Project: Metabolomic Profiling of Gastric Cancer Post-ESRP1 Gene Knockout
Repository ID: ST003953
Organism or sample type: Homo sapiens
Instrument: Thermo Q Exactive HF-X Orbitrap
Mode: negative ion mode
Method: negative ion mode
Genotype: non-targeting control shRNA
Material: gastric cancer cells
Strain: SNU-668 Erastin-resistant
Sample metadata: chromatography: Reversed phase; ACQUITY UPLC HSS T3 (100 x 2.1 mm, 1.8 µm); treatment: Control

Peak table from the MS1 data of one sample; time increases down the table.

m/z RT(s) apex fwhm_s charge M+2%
479.2919 364 7.6e5 2 - -
823.6169 364 6.8e5 2 - -
474.2999 364 5.8e5 2 - -
585.1802 364 4.9e5 3 - -
505.2263 364 4.5e5 1 - -
162.8302 364 4.3e5 6 - -
188.8607 364 3.7e5 11 - -
603.1515 364 3.5e5 2 - -
554.2402 364 3.4e5 2 - -
601.1540 364 3.4e5 2 - -
645.1354 364 3.1e5 2 - -
369.1734 365 1.3e6 10 - -
410.2984 365 1.1e6 2 - -
543.1952 365 6.6e5 3 - -
315.2536 365 6.4e5 4 - -
587.1772 365 5.5e5 3 - -
496.2821 365 4.7e5 2 - -
275.1352 365 3.0e5 2 - -
185.8649 365 7.0e5 10 - -
545.1924 365 4.4e5 3 - -
194.0816 365 4.4e5 2 - -
203.9219 365 3.3e5 10 - -
573.1799 366 8.0e5 3 - -
505.2416 366 3.3e5 3 - -
195.8205 366 3.8e5 6 - -
831.5940 366 6.9e5 15 - -
388.1550 366 5.7e5 2 - -
195.7991 366 4.8e5 4 - -
116.0342 366 4.2e5 13 - -
201.9250 366 4.1e5 5 - -
199.8145 366 3.2e5 5 - -
372.1478 366 2.9e5 3 - -
197.7548 367 1.3e6 4 - -
191.8542 367 8.9e5 24 - -
159.8778 367 7.2e5 25 - -
197.7960 367 6.7e5 6 - -
161.8748 367 5.5e5 22 - -
313.2381 367 5.4e5 19 - -
159.8443 367 4.1e5 2 - -
223.8482 367 3.8e5 18 - -
340.7360 367 3.2e5 13 - -
94.9407 367 3.2e5 24 - -
134.8964 367 3.0e5 4 - -
125.8722 367 5.1e5 15 - -
770.5694 367 4.4e5 18 - -
206.8394 367 3.3e5 13 - -
255.2327 368 2.4e6 3 1 -
325.1475 368 1.3e6 4 1 -
822.5635 368 1.1e6 17 - -
199.7504 368 6.3e5 5 - -
215.1647 368 6.0e5 5 - -
473.2982 368 4.7e5 2 - -
437.3222 368 4.1e5 3 - -
820.5619 368 2.2e6 17 - -
197.7572 368 1.5e6 29 - -
277.1441 368 1.2e6 2 - -
195.7608 368 1.2e6 27 - -
281.2484 368 1.0e6 3 1 -
375.1838 368 3.5e5 5 - -
766.5146 368 3.3e5 13 - -
744.5538 369 1.2e6 16 - -
233.1543 369 9.2e5 5 - -
380.2198 369 6.3e5 2 - -
211.8302 369 5.5e5 9 - -
217.8650 369 4.7e5 8 - -
716.5223 369 3.5e5 16 - -
229.9200 369 3.3e5 8 - -
148.0427 369 3.2e5 6 - -
498.2617 369 1.3e6 3 1 -
386.1635 369 8.9e5 5 - -
823.5643 369 5.5e5 16 - -
343.2271 369 4.3e5 5 - -
400.6913 369 3.8e5 10 - -
788.4992 369 3.5e5 12 - -
214.8794 369 3.3e5 13 - -
737.5355 369 2.9e5 11 - -
197.8029 370 2.6e6 8 - -
821.5653 370 1.7e6 17 - -
159.8592 370 1.0e6 14 - -
203.8437 370 9.7e5 12 - -
197.8179 370 8.1e5 14 - -
215.8679 370 7.7e5 9 - -
163.8460 370 5.1e5 8 - -
161.8490 370 5.0e5 16 - -
852.5045 370 4.8e5 14 1 -
847.5805 370 4.3e5 19 - -
324.7620 370 3.7e5 19 - -
300.7485 370 3.6e5 20 - -
122.8931 370 1.1e6 12 - -
742.5380 370 5.7e5 15 - -
195.8212 370 5.3e5 9 - -
224.8264 370 4.6e5 16 - -
208.8364 370 3.3e5 10 - -
408.2207 370 3.1e5 3 - -
552.2852 370 2.9e5 3 - -
830.5907 371 1.5e6 18 - -
295.2275 371 1.2e6 3 - -
616.9803 371 5.1e5 2 - -
562.3133 371 3.6e5 2 - -
402.6885 371 3.5e5 8 - -
518.6052 371 3.5e5 6 - -
386.7145 371 3.2e5 12 - -
170.8539 371 3.0e5 5 - -
398.2653 371 1.7e6 2 1 -
400.1791 371 1.1e6 5 1 -
221.1542 371 8.5e5 2 - -
814.5151 371 5.4e5 9 - -
474.2615 371 4.2e5 3 - -
241.1805 371 3.9e5 3 - -
369.7519 371 3.4e5 14 - -
309.1526 371 2.8e5 4 - -
524.2769 372 3.2e6 3 1 -
199.8553 372 7.0e5 17 - -
461.2779 372 6.9e5 3 - -
494.2515 372 4.9e5 4 - -
345.2430 372 4.5e5 3 - -
424.2465 372 3.4e5 2 - -
309.1738 372 1.3e6 4 1 -
253.2171 372 1.1e6 3 1 -
452.2780 372 9.1e5 4 - -
854.5022 372 4.2e5 9 - -
816.5148 372 3.0e5 5 - -
504.2673 372 2.9e5 2 - -
228.8130 372 2.8e5 13 - -
218.8735 372 2.8e5 6 - -
80.9157 373 3.0e6 14 - -
804.5749 373 2.7e6 16 1 -
569.2717 373 7.5e5 5 1 -
303.2326 373 6.0e5 3 - -
588.3294 373 6.0e5 3 - -
344.7300 373 4.2e5 14 - -
508.2201 373 3.9e5 3 - -
118.9257 373 3.7e5 7 - -
560.2322 373 3.3e5 2 - -
555.2719 373 3.2e5 3 - -
796.5453 373 1.8e6 15 1 -
297.2431 373 1.4e6 4 1 -
578.3010 373 9.2e5 3 1 34
558.2360 373 8.5e5 3 - -
353.1994 373 7.3e5 3 - -
286.1842 373 4.7e5 4 - -
199.7934 373 4.0e5 13 - -
585.2550 373 3.8e5 2 - -
379.1557 373 3.0e5 2 - -
538.3139 374 2.6e6 4 1 -
526.2928 374 2.3e6 3 1 -
279.2327 374 1.2e6 3 - -
481.2560 374 7.2e5 4 1 -
323.1683 374 6.5e5 6 - -
421.2256 374 3.0e5 2 - -
327.1632 374 2.7e6 4 1 -
360.2209 374 1.1e6 4 - -
595.2878 374 1.1e6 4 1 -
581.3202 374 9.7e5 5 1 -
408.2514 374 7.3e5 3 - -
396.1454 374 6.3e5 3 - -
520.2664 374 5.8e5 3 - -
534.2359 374 5.2e5 4 1 -
397.2256 374 4.5e5 2 - -
824.5425 374 4.1e5 9 - -
752.5359 374 3.6e5 11 - -
135.8938 375 3.4e6 8 - -
80.9157 375 2.8e6 2 - -
369.1266 375 1.6e6 4 1 37
410.2365 375 5.9e5 4 - -
840.5306 375 4.3e5 9 - -
174.8864 375 4.3e5 11 - -
144.0657 375 3.7e5 12 - -
357.1735 375 3.3e5 5 - -
564.3295 375 2.8e6 4 1 -
319.8167 375 3.8e5 10 - -
815.5184 375 3.3e5 12 - -
142.0500 375 3.0e5 27 - -
502.2931 376 2.3e6 3 1 -
243.9526 376 6.9e5 11 - -
173.9254 376 6.3e5 4 - -
546.2822 376 6.3e5 4 - -
806.5809 376 5.0e5 12 - -
443.3005 376 4.5e5 2 - -
612.2595 376 3.9e5 3 - -
164.8966 376 3.2e5 16 - -
386.2365 376 1.6e6 4 1 -
197.8599 376 1.5e6 15 - -
621.3032 376 1.2e6 5 1 -
243.1962 376 1.1e6 4 - -
434.2668 376 8.1e5 3 - -
199.8583 376 6.1e5 5 - -
464.2771 376 4.9e5 3 - -
883.5331 376 4.5e5 24 - -
218.9647 376 4.3e5 13 - -
293.1791 377 2.3e6 4 1 -
507.2717 377 1.5e6 4 1 -
299.2588 377 1.4e6 3 1 -
374.2465 377 6.8e5 2 - -
138.8743 377 6.6e5 20 - -
528.3082 377 6.0e5 4 1 -
530.3237 377 4.7e5 6 - -
580.3170 377 4.0e5 4 - -
404.2467 377 2.8e5 2 - -
108.9008 377 3.6e6 3 - -
